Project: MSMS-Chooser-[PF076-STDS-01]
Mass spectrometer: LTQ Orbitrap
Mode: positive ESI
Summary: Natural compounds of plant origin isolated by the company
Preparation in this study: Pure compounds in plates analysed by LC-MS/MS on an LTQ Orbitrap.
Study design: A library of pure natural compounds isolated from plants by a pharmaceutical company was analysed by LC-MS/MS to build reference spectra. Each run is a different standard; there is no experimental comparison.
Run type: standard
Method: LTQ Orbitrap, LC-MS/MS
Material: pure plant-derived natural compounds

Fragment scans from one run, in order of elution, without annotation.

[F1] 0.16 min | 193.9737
58.0660 <25>;
103.1085 <3>;
107.0492 <11>;
135.0440 <100>;
168.9420 <3>;
170.9573 <4>

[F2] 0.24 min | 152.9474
61.0117 <21>;
63.9987 <15>;
79.0221 <96>;
97.0082 <9>;
101.0140 <33>;
109.0114 <49>;
110.0192 <9>;
114.0037 <5>;
118.0166 <20>;
123.0087 <100>;
132.0139 <13>;
139.0008 <5>;
141.0164 <45>;
150.9514 <8>

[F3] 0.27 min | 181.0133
84.9606 <22>;
101.0038 <100>;
101.9488 <2>;
102.0070 <2>;
102.9709 <4>;
102.9996 <99>;
162.9747 <2>;
178.0706 <2>

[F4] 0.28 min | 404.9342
84.9608 <4>;
118.9482 <3>;
136.9583 <4>;
205.8878 <2>;
223.8988 <2>;
233.8824 <18>;
248.9056 <11>;
251.8926 <61>;
266.9162 <100>;
269.9034 <57>;
284.9268 <78>;
287.9137 <2>;
326.9196 <37>;
344.9306 <25>

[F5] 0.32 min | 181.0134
53.9808 <1>;
73.8812 <1>;
84.9606 <23>;
101.0039 <100>;
102.9712 <3>;
102.9996 <85>;
139.9776 <2>;
178.0046 <2>

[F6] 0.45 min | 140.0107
61.0117 <44>;
62.0193 <11>;
62.9909 <24>;
63.9987 <73>;
74.0975 <22>;
79.0221 <100>;
88.0009 <10>;
109.0114 <6>;
110.0090 <11>;
118.0021 <11>;
118.9998 <18>;
131.9954 <10>;
133.0006 <10>;
140.0105 <24>

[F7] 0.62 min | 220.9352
61.0116 <3>;
63.0074 <2>;
90.9774 <100>;
159.0068 <12>;
161.0024 <22>;
174.9854 <1>;
202.9956 <2>;
205.9837 <2>

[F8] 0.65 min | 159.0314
55.9354 <2>;
61.0117 <3>;
63.0075 <2>;
63.9987 <5>;
65.9945 <4>;
79.0221 <100>;
81.0179 <97>;
86.0045 <2>;
90.9773 <4>;
107.0006 <2>;
107.9980 <2>;
116.0058 <8>;
117.0035 <11>;
118.0021 <6>

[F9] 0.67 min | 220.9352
61.0117 <2>;
63.0075 <1>;
90.9774 <100>;
91.9692 <1>;
139.1555 <1>;
159.0075 <11>;
161.0028 <16>;
202.9957 <2>;
205.9831 <2>

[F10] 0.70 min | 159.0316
55.9355 <5>;
61.0117 <3>;
63.9988 <5>;
65.9945 <4>;
79.0222 <100>;
81.0179 <95>;
86.0043 <3>;
90.9775 <5>;
107.9985 <3>;
116.0059 <10>;
117.0036 <13>;
118.0023 <6>;
128.9510 <3>;
146.9620 <3>

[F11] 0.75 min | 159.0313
55.9354 <12>;
61.0116 <3>;
63.9986 <4>;
65.9944 <4>;
79.0220 <100>;
81.0178 <97>;
86.0044 <3>;
90.9773 <9>;
116.0057 <9>;
117.0034 <10>;
118.0022 <7>;
128.9511 <7>;
146.9616 <6>;
153.9560 <3>

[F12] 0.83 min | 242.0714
56.9656 <4>;
84.9603 <100>;
85.9638 <20>;
102.9707 <11>;
160.0687 <14>;
162.9740 <12>;
163.9768 <21>;
180.9837 <35>;
181.9871 <46>;
182.0507 <30>;
198.9948 <5>;
199.9976 <7>;
242.0713 <48>

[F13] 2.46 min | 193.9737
50.0088 <2>;
58.0660 <30>;
107.0495 <9>;
135.0440 <100>;
170.9580 <4>

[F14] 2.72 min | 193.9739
58.0660 <24>;
107.0495 <11>;
135.0441 <100>

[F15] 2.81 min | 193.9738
58.0660 <30>;
64.0166 <3>;
107.0494 <12>;
135.0441 <100>;
170.1351 <3>;
170.9577 <3>

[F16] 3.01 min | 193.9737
58.0660 <21>;
107.0494 <6>;
132.0679 <3>;
135.0439 <100>

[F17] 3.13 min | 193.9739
53.9484 <2>;
58.0660 <24>;
107.0496 <11>;
135.0441 <100>;
186.1614 <3>

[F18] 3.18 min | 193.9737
58.0661 <24>;
107.0495 <10>;
135.0440 <100>;
170.9587 <4>

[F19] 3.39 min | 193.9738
58.0659 <21>;
61.0118 <3>;
107.0499 <8>;
117.9140 <3>;
135.0441 <100>;
187.0214 <4>

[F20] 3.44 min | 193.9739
54.0040 <2>;
58.0660 <23>;
83.0476 <3>;
107.0495 <5>;
135.0441 <100>;
170.9578 <4>;
174.1645 <3>

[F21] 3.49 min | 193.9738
58.0660 <23>;
62.9075 <2>;
76.0999 <3>;
107.0495 <14>;
129.0599 <3>;
135.0441 <100>;
170.9573 <4>

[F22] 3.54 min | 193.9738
58.0660 <28>;
92.0896 <3>;
107.0495 <9>;
129.8672 <3>;
135.0440 <100>;
170.9587 <3>

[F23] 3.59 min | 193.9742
58.0661 <25>;
107.0498 <8>;
135.0443 <100>;
152.9482 <5>;
170.9581 <5>

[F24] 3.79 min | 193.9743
50.9361 <3>;
58.0662 <26>;
107.0499 <11>;
121.0562 <3>;
125.1456 <2>;
135.0444 <100>;
146.1727 <3>;
170.9554 <3>

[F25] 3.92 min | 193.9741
58.0660 <24>;
101.9142 <3>;
107.0494 <7>;
116.0422 <3>;
135.0442 <100>

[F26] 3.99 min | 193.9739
58.0660 <30>;
88.9315 <3>;
107.0495 <10>;
116.9223 <3>;
135.0441 <100>;
170.9572 <3>

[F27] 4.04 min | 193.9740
58.0660 <27>;
65.9846 <2>;
107.0496 <7>;
135.0441 <100>;
170.9576 <6>

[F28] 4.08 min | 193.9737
58.0660 <28>;
107.0495 <17>;
135.0440 <100>;
170.9577 <4>

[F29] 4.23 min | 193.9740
57.0105 <3>;
58.0660 <24>;
96.8907 <3>;
107.0497 <9>;
135.0442 <100>;
173.0430 <3>;
175.1042 <3>

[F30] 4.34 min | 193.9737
53.9704 <2>;
58.0660 <29>;
107.0492 <11>;
135.0440 <100>
